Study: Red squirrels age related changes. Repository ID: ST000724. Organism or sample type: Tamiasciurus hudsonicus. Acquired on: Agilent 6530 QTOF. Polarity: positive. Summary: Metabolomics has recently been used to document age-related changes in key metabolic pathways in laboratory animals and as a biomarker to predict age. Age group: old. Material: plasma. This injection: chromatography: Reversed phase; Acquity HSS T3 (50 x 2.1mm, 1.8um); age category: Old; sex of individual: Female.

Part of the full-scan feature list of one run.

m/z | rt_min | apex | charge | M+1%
136.060 | 1.82 | 1.1e4 | - | -
293.244 | 1.82 | 7.9e3 | 1 | 21
145.084 | 1.82 | 3.5e3 | - | -
191.089 | 1.82 | 3.4e3 | - | -
221.092 | 1.83 | 1.0e4 | 1 | 16
499.165 | 1.83 | 6.5e3 | 1 | 23
203.080 | 1.83 | 5.9e3 | - | -
154.061 | 1.83 | 5.9e3 | - | -
157.084 | 1.85 | 2.8e3 | - | -
216.123 | 1.86 | 7.6e3 | 1 | 13
443.128 | 1.87 | 3.1e3 | - | -
552.181 | 1.88 | 6.0e3 | 1 | 30
353.040 | 1.88 | 2.8e3 | 1 | 20
428.263 | 1.89 | 1.1e4 | 1 | 27
294.155 | 1.89 | 5.4e3 | 1 | 16
147.077 | 1.89 | 2.8e3 | - | -
211.089 | 1.92 | 3.2e3 | - | -
214.636 | 1.93 | 1.1e4 | 2 | 27
194.117 | 1.93 | 3.1e3 | - | -
252.116 | 1.95 | 6.7e3 | 1 | 17
326.088 | 1.95 | 3.7e3 | - | -
168.064 | 2.00 | 2.8e3 | - | -
262.165 | 2.03 | 9.4e3 | 1 | 14
203.054 | 2.04 | 3.8e3 | - | -
212.092 | 2.05 | 7.1e3 | - | -
174.112 | 2.08 | 1.2e4 | 1 | 18
130.085 | 2.08 | 2.9e3 | - | -
189.105 | 2.13 | 8.0e3 | 1 | 17
139.037 | 2.13 | 5.9e3 | - | -
99.045 | 2.13 | 2.8e3 | - | -
169.047 | 2.14 | 1.4e4 | - | -
252.123 | 2.15 | 6.7e3 | - | -
147.073 | 2.15 | 3.1e3 | - | -
97.969 | 2.19 | 2.9e3 | - | -
144.066 | 2.22 | 1.3e4 | - | -
166.048 | 2.22 | 4.0e3 | - | -
136.075 | 2.23 | 5.4e3 | - | -
94.065 | 2.24 | 5.5e3 | 1 | 13
231.075 | 2.24 | 4.0e3 | - | -
163.087 | 2.24 | 3.5e3 | - | -
158.154 | 2.25 | 1.9e4 | 1 | 10
289.090 | 2.26 | 5.6e3 | 1 | 15
141.052 | 2.28 | 4.0e3 | - | -
101.060 | 2.29 | 7.1e3 | 1 | 9
153.065 | 2.32 | 6.2e3 | - | -
161.565 | 2.32 | 4.1e3 | - | -
151.096 | 2.32 | 4.0e3 | - | -
418.193 | 2.32 | 3.4e3 | 1 | 24
367.149 | 2.33 | 3.2e3 | 1 | 23
203.055 | 2.35 | 3.1e3 | - | -
247.130 | 2.37 | 4.7e3 | - | -
141.959 | 2.41 | 1.8e4 | - | -
84.960 | 2.43 | 5.6e3 | - | -
279.102 | 2.43 | 3.0e3 | - | -
158.003 | 2.43 | 4.8e3 | - | -
142.965 | 2.44 | 2.8e3 | - | -
245.150 | 2.45 | 3.7e3 | - | -
223.103 | 2.45 | 3.2e3 | - | -
172.977 | 2.46 | 7.0e3 | - | -
209.014 | 2.49 | 1.0e4 | - | -
84.930 | 2.49 | 5.7e3 | - | -
179.093 | 2.49 | 3.9e3 | - | -
245.115 | 2.49 | 2.9e3 | - | -
374.096 | 2.50 | 3.8e3 | - | -
247.093 | 2.54 | 6.1e3 | 1 | 20
210.016 | 2.54 | 2.9e3 | - | -
118.054 | 2.55 | 5.8e3 | - | -
100.081 | 2.57 | 5.7e3 | - | -
131.016 | 2.58 | 1.8e4 | - | -
534.168 | 2.58 | 3.5e3 | 1 | 38
103.023 | 2.58 | 6.8e3 | - | -
148.043 | 2.58 | 2.9e3 | - | -
298.080 | 2.59 | 3.8e3 | 1 | 16
239.048 | 2.60 | 5.4e3 | - | -
132.101 | 2.70 | 6.8e3 | - | -
118.086 | 2.70 | 6.5e3 | - | -
158.152 | 2.71 | 4.4e3 | 1 | 13
202.143 | 2.74 | 1.2e4 | - | -
260.093 | 2.74 | 3.5e3 | - | -
97.970 | 2.74 | 2.8e3 | - | -
230.096 | 2.75 | 4.8e3 | - | -
203.081 | 2.78 | 3.9e3 | - | -
86.097 | 2.80 | 3.0e3 | 1 | 13
247.141 | 2.82 | 4.5e3 | - | -
137.047 | 2.83 | 2.9e3 | - | -
127.051 | 2.83 | 2.8e3 | - | -
260.094 | 2.84 | 6.5e3 | 1 | 14
238.111 | 2.84 | 4.4e3 | - | -
366.127 | 2.85 | 4.0e3 | 1 | 29
126.975 | 2.87 | 3.0e3 | - | -
132.000 | 2.88 | 5.2e3 | - | -
250.092 | 2.88 | 3.4e3 | 1 | 19
225.043 | 2.89 | 1.7e4 | 1 | 10
193.017 | 2.89 | 4.7e3 | - | -
311.125 | 2.89 | 4.3e3 | 1 | 25
207.032 | 2.90 | 9.6e3 | 1 | 7
242.070 | 2.90 | 9.3e3 | - | -
135.012 | 2.90 | 8.7e3 | - | -
471.061 | 2.90 | 7.9e3 | 1 | 17
120.998 | 2.90 | 3.7e3 | - | -
262.995 | 2.91 | 3.2e3 | - | -
199.106 | 2.96 | 3.2e3 | - | -
158.003 | 2.97 | 4.4e3 | - | -
207.088 | 2.99 | 1.1e4 | - | -
141.053 | 2.99 | 3.4e3 | - | -
203.078 | 3.00 | 5.0e3 | - | -
221.092 | 3.00 | 4.6e3 | - | -
185.078 | 3.01 | 4.4e3 | - | -
180.063 | 3.04 | 1.2e4 | - | -
158.081 | 3.04 | 9.0e3 | - | -
147.120 | 3.06 | 7.4e3 | - | -
614.325 | 3.07 | 3.3e3 | 1 | 28
144.101 | 3.09 | 3.8e3 | - | -
382.180 | 3.15 | 7.3e3 | 1 | 23
158.017 | 3.16 | 4.7e3 | - | -
171.063 | 3.18 | 3.4e3 | - | -
200.072 | 3.21 | 3.4e3 | - | -
126.976 | 3.29 | 3.3e3 | - | -
166.085 | 3.31 | 1.2e4 | - | -
144.102 | 3.31 | 7.6e3 | - | -
142.965 | 3.32 | 3.0e3 | - | -
182.985 | 3.35 | 5.0e3 | - | -
461.211 | 3.38 | 7.6e3 | 1 | 26
150.052 | 3.38 | 3.4e3 | - | -
129.537 | 3.39 | 4.5e3 | - | -
216.067 | 3.40 | 3.6e3 | - | -
261.103 | 3.48 | 4.5e3 | - | -
194.117 | 3.50 | 3.0e3 | - | -
157.083 | 3.53 | 1.1e4 | 1 | 11
61.008 | 3.56 | 3.9e3 | - | -
146.116 | 3.57 | 3.9e3 | - | -
203.033 | 3.58 | 3.3e3 | - | -
101.060 | 3.60 | 9.4e3 | 1 | 7
311.160 | 3.60 | 6.7e3 | 1 | 18
113.524 | 3.60 | 3.5e3 | - | -
111.044 | 3.61 | 1.6e4 | 1 | 7
170.056 | 3.61 | 4.8e3 | - | -
242.011 | 3.61 | 2.8e3 | - | -
237.124 | 3.62 | 6.0e3 | - | -
255.134 | 3.62 | 5.3e3 | 1 | 24
277.116 | 3.63 | 3.5e3 | - | -
667.198 | 3.64 | 3.1e3 | 1 | 47
143.071 | 3.66 | 5.8e3 | - | -
131.065 | 3.66 | 3.8e3 | - | -
217.105 | 3.67 | 1.4e4 | - | -
195.122 | 3.67 | 3.9e3 | - | -
179.071 | 3.67 | 2.8e3 | - | -
147.063 | 3.68 | 9.5e3 | 1 | 11
161.085 | 3.68 | 6.8e3 | - | -
399.212 | 3.68 | 3.7e3 | - | -
145.079 | 3.68 | 3.3e3 | - | -
146.061 | 3.69 | 1.7e4 | - | -
413.178 | 3.69 | 1.3e4 | 1 | 25
132.084 | 3.69 | 1.1e4 | - | -
144.079 | 3.69 | 8.0e3 | - | -
161.087 | 3.69 | 6.7e3 | - | -
133.080 | 3.69 | 5.2e3 | - | -
160.091 | 3.69 | 3.3e3 | - | -
223.104 | 3.69 | 2.8e3 | - | -
196.097 | 3.69 | 1.1e4 | - | -
130.065 | 3.69 | 7.3e3 | - | -
431.170 | 3.69 | 4.7e3 | 1 | 36
197.126 | 3.69 | 4.6e3 | - | -
243.054 | 3.71 | 4.7e3 | - | -
312.132 | 3.75 | 4.0e3 | 1 | 21
384.117 | 3.76 | 3.4e3 | - | -
132.101 | 3.78 | 4.1e3 | - | -
139.073 | 3.84 | 1.8e4 | 1 | 8
126.976 | 3.84 | 3.2e3 | - | -
197.127 | 3.88 | 5.4e3 | 1 | 17
59.050 | 3.89 | 3.0e3 | - | -
153.053 | 3.91 | 3.6e3 | - | -
205.047 | 3.92 | 4.6e3 | - | -
188.127 | 3.93 | 1.4e4 | 1 | 14
131.523 | 3.94 | 2.8e3 | - | -
142.966 | 3.96 | 3.0e3 | - | -
136.063 | 3.96 | 2.8e3 | - | -
118.086 | 3.97 | 5.5e3 | - | -
180.064 | 4.04 | 9.5e3 | - | -
83.049 | 4.04 | 5.8e3 | 1 | 7
158.081 | 4.04 | 1.0e4 | 1 | 16
187.087 | 4.08 | 4.0e3 | - | -
183.529 | 4.09 | 6.5e3 | 2 | 24
480.207 | 4.09 | 6.6e3 | 1 | 22
304.104 | 4.10 | 1.2e4 | 1 | 21
163.016 | 4.10 | 1.0e4 | - | -
159.027 | 4.11 | 3.6e3 | - | -
343.061 | 4.11 | 3.1e3 | - | -
158.003 | 4.15 | 4.5e3 | - | -
458.225 | 4.18 | 7.6e3 | 1 | 25
214.051 | 4.19 | 5.5e3 | - | -
192.069 | 4.19 | 4.9e3 | - | -
181.084 | 4.19 | 3.4e3 | - | -
188.071 | 4.20 | 8.0e3 | 1 | 23
60.082 | 4.20 | 6.7e3 | - | -
187.094 | 4.23 | 3.0e3 | - | -
236.128 | 4.27 | 1.1e4 | 1 | 19
224.096 | 4.34 | 5.4e3 | - | -
246.075 | 4.34 | 3.8e3 | - | -
293.064 | 4.35 | 6.8e3 | - | -
182.080 | 4.39 | 3.6e3 | - | -
220.119 | 4.39 | 3.5e3 | - | -
160.096 | 4.39 | 3.7e3 | - | -
189.020 | 4.40 | 9.6e3 | - | -
244.065 | 4.40 | 4.9e3 | - | -
196.097 | 4.41 | 1.9e4 | 1 | 15
187.107 | 4.41 | 4.1e3 | - | -
135.014 | 4.41 | 4.0e3 | - | -
211.060 | 4.44 | 4.9e3 | - | -
157.084 | 4.46 | 8.7e3 | 1 | 11
210.044 | 4.48 | 4.6e3 | - | -
175.034 | 4.48 | 3.2e3 | - | -
226.016 | 4.49 | 2.8e3 | 1 | 22
225.104 | 4.51 | 7.9e3 | - | -
284.149 | 4.51 | 4.4e3 | 1 | 24
246.170 | 4.54 | 1.8e4 | 1 | 17
298.097 | 4.57 | 1.9e4 | 1 | 18
245.046 | 4.57 | 6.9e3 | - | -
223.066 | 4.57 | 4.6e3 | - | -
183.111 | 4.57 | 3.3e3 | - | -
246.170 | 4.67 | 1.8e4 | 1 | 15
151.073 | 4.69 | 1.0e4 | - | -
248.118 | 4.69 | 7.6e3 | - | -
177.047 | 4.74 | 3.4e3 | 1 | 11
116.029 | 4.76 | 2.9e3 | - | -
155.070 | 4.79 | 1.0e4 | 1 | 10
210.044 | 4.89 | 5.0e3 | - | -
226.017 | 4.89 | 3.5e3 | - | -
175.034 | 4.89 | 3.0e3 | - | -
155.014 | 4.94 | 3.3e3 | - | -
261.041 | 4.95 | 1.3e4 | - | -
266.139 | 4.95 | 3.7e3 | - | -
239.148 | 4.96 | 7.1e3 | - | -
130.159 | 4.97 | 5.7e3 | 1 | 10
256.086 | 4.97 | 2.8e3 | - | -
366.125 | 4.99 | 4.1e3 | 1 | 22
183.099 | 5.00 | 5.7e3 | - | -
138.055 | 5.02 | 3.9e3 | - | -
227.125 | 5.04 | 3.3e3 | - | -
110.009 | 5.05 | 3.4e3 | - | -
172.977 | 5.06 | 8.6e3 | - | -
190.050 | 5.06 | 4.1e3 | - | -
275.140 | 5.14 | 1.3e4 | 1 | 19
295.129 | 5.18 | 8.8e3 | 1 | 18
188.093 | 5.19 | 8.3e3 | 1 | 15
197.079 | 5.20 | 2.8e3 | - | -
259.090 | 5.26 | 7.5e3 | 1 | 15
201.102 | 5.27 | 3.8e3 | - | -
126.977 | 5.34 | 3.4e3 | - | -
182.994 | 5.41 | 3.9e3 | - | -
227.135 | 5.44 | 4.1e3 | - | -
183.001 | 5.45 | 2.9e3 | - | -
274.084 | 5.46 | 5.2e3 | - | -
93.055 | 5.47 | 1.1e4 | 1 | 8
273.077 | 5.47 | 3.8e3 | - | -
138.063 | 5.49 | 1.7e4 | - | -
206.058 | 5.49 | 1.4e4 | - | -
65.047 | 5.49 | 3.0e3 | - | -
120.054 | 5.49 | 1.6e4 | - | -
182.994 | 5.54 | 4.1e3 | - | -
126.985 | 5.60 | 3.7e3 | - | -
155.073 | 5.66 | 9.9e3 | - | -
69.075 | 5.66 | 3.2e3 | - | -
115.080 | 5.67 | 6.0e3 | - | -
61.012 | 5.67 | 4.5e3 | - | -
216.066 | 5.76 | 1.0e4 | 1 | 14
194.085 | 5.77 | 1.7e4 | - | -
76.042 | 5.77 | 4.9e3 | - | -
323.077 | 5.78 | 3.7e3 | - | -
118.087 | 5.83 | 4.1e3 | - | -
252.089 | 5.84 | 4.9e3 | - | -
143.071 | 5.88 | 2.8e3 | - | -
183.065 | 5.89 | 9.6e3 | - | -
185.116 | 5.92 | 3.7e3 | - | -
213.078 | 5.98 | 3.0e3 | - | -
283.176 | 6.12 | 9.9e3 | 1 | 14
227.091 | 6.21 | 3.0e3 | - | -
318.112 | 6.26 | 4.4e3 | 1 | 18
252.135 | 6.38 | 2.9e3 | - | -
260.187 | 6.39 | 1.2e4 | 1 | 20
203.139 | 6.45 | 6.4e3 | - | -
233.093 | 6.45 | 5.6e3 | 1 | 16
126.978 | 6.49 | 3.9e3 | 1 | 16
385.129 | 6.50 | 5.6e3 | 1 | 26
213.078 | 6.50 | 2.9e3 | - | -
114.128 | 6.50 | 5.9e3 | 1 | 9
380.172 | 6.50 | 4.3e3 | 1 | 23
317.140 | 6.50 | 3.1e3 | 1 | 30
345.135 | 6.50 | 2.8e3 | 1 | 30
171.100 | 6.53 | 2.8e3 | - | -
209.081 | 6.55 | 4.0e3 | 1 | 13
239.139 | 6.58 | 3.1e3 | - | -
174.055 | 6.60 | 3.5e3 | 1 | 20
388.222 | 6.60 | 2.9e3 | - | -
273.086 | 6.60 | 1.7e4 | 1 | 17
158.043 | 6.60 | 5.4e3 | - | -
94.066 | 6.60 | 2.8e3 | - | -
233.093 | 6.61 | 1.7e4 | 1 | 15
202.144 | 6.65 | 3.7e3 | 1 | 16
189.053 | 6.66 | 4.3e3 | - | -
107.048 | 6.67 | 5.2e3 | - | -
364.177 | 6.74 | 9.0e3 | 1 | 24
311.130 | 6.74 | 4.4e3 | 1 | 23
369.132 | 6.75 | 1.1e4 | 1 | 24
329.139 | 6.75 | 8.4e3 | 1 | 22
285.149 | 6.75 | 3.2e3 | 1 | 29
267.139 | 6.75 | 2.8e3 | 1 | 23
283.134 | 6.75 | 4.1e3 | - | -
83.050 | 6.79 | 3.3e3 | - | -
139.112 | 6.80 | 1.2e4 | 1 | 11
446.230 | 6.83 | 6.6e3 | 1 | 29
243.135 | 6.83 | 3.7e3 | 1 | 21
183.063 | 6.90 | 1.2e4 | - | -
143.070 | 6.90 | 4.7e3 | - | -
273.181 | 6.92 | 5.2e3 | 1 | 21
255.128 | 6.98 | 6.7e3 | 1 | 19
453.246 | 6.98 | 5.1e3 | 2 | 55
174.113 | 6.98 | 4.0e3 | 1 | 15
196.095 | 6.99 | 4.8e3 | - | -
128.107 | 7.00 | 3.1e3 | - | -
126.978 | 7.05 | 3.9e3 | 1 | 17
215.134 | 7.12 | 4.2e3 | 1 | 17
344.228 | 7.15 | 8.6e3 | - | -
327.202 | 7.16 | 9.7e3 | 1 | 18
344.230 | 7.16 | 8.2e3 | - | -
297.139 | 7.18 | 8.8e3 | 1 | 21
126.980 | 7.26 | 3.6e3 | - | -
128.107 | 7.33 | 8.4e3 | - | -
132.102 | 7.33 | 5.5e3 | 1 | 14
86.097 | 7.34 | 3.4e3 | - | -
156.102 | 7.35 | 6.8e3 | - | -
215.126 | 7.44 | 7.6e3 | - | -
167.014 | 7.45 | 3.4e3 | - | -
242.175 | 7.45 | 6.7e3 | 1 | 20
181.084 | 7.50 | 3.3e3 | - | -
283.134 | 7.55 | 1.7e4 | 1 | 21
329.140 | 7.55 | 1.1e4 | 1 | 26
182.566 | 7.55 | 3.5e3 | - | -
311.129 | 7.56 | 5.8e3 | 1 | 23
206.082 | 7.57 | 8.0e3 | - | -
228.064 | 7.57 | 4.5e3 | - | -
215.126 | 7.59 | 3.1e3 | - | -
149.034 | 7.65 | 2.9e3 | - | -
126.978 | 7.68 | 4.6e3 | - | -
167.016 | 7.73 | 3.5e3 | - | -
158.004 | 7.74 | 4.3e3 | - | -
377.146 | 7.75 | 6.4e3 | 1 | 24
181.084 | 7.80 | 2.9e3 | - | -
146.063 | 7.80 | 3.0e3 | - | -
147.058 | 7.81 | 1.6e4 | 1 | 14
230.079 | 7.87 | 9.5e3 | - | -
142.966 | 7.87 | 3.3e3 | - | -
162.092 | 7.87 | 3.0e3 | - | -
208.097 | 7.88 | 1.2e4 | - | -
170.117 | 7.88 | 4.1e3 | - | -
166.086 | 7.88 | 3.7e3 | - | -
210.110 | 7.89 | 5.1e3 | - | -
239.091 | 7.89 | 5.0e3 | - | -
187.097 | 7.90 | 3.8e3 | - | -
227.090 | 7.91 | 9.9e3 | - | -
500.270 | 7.97 | 4.8e3 | 1 | 27
319.078 | 8.00 | 7.8e3 | 1 | 19
241.105 | 8.00 | 5.3e3 | 1 | 14
518.766 | 8.03 | 1.2e4 | - | -
528.756 | 8.04 | 3.3e3 | 2 | 64
358.162 | 8.05 | 4.6e3 | 3 | 65
388.254 | 8.06 | 1.0e4 | 1 | 19
371.228 | 8.06 | 8.7e3 | 1 | 19
128.106 | 8.08 | 3.9e3 | - | -
247.108 | 8.10 | 1.9e4 | 1 | 14
269.090 | 8.10 | 8.7e3 | 1 | 21
126.978 | 8.13 | 4.2e3 | - | -
473.285 | 8.27 | 3.1e3 | 2 | 53
253.099 | 8.30 | 3.5e3 | 1 | 18
605.424 | 8.32 | 5.2e3 | 1 | 43
649.449 | 8.32 | 4.3e3 | 1 | 37
429.319 | 8.32 | 3.5e3 | - | -
639.408 | 8.32 | 3.5e3 | 1 | 38
693.477 | 8.32 | 3.0e3 | 1 | 37
561.398 | 8.33 | 6.3e3 | - | -
517.371 | 8.33 | 5.7e3 | - | -
595.382 | 8.33 | 3.7e3 | 1 | 33
943.991 | 8.33 | 3.4e3 | 1 | 21
507.330 | 8.33 | 3.3e3 | 1 | 34
473.345 | 8.35 | 3.6e3 | - | -
143.033 | 8.40 | 5.1e3 | - | -
204.123 | 8.41 | 3.1e3 | - | -
175.096 | 8.46 | 3.9e3 | 1 | 16
157.086 | 8.46 | 1.3e4 | - | -
126.977 | 8.48 | 4.2e3 | - | -
142.965 | 8.52 | 3.1e3 | - | -
420.185 | 8.56 | 3.1e3 | 3 | 77
176.072 | 8.60 | 6.0e3 | - | -
155.071 | 8.61 | 6.7e3 | - | -
195.065 | 8.61 | 1.1e4 | - | -
541.205 | 8.62 | 1.4e4 | 1 | 32
182.565 | 8.63 | 1.9e4 | 2 | 26
431.104 | 8.64 | 5.7e3 | - | -
203.079 | 8.64 | 5.0e3 | - | -
539.194 | 8.66 | 1.9e4 | 2 | 67
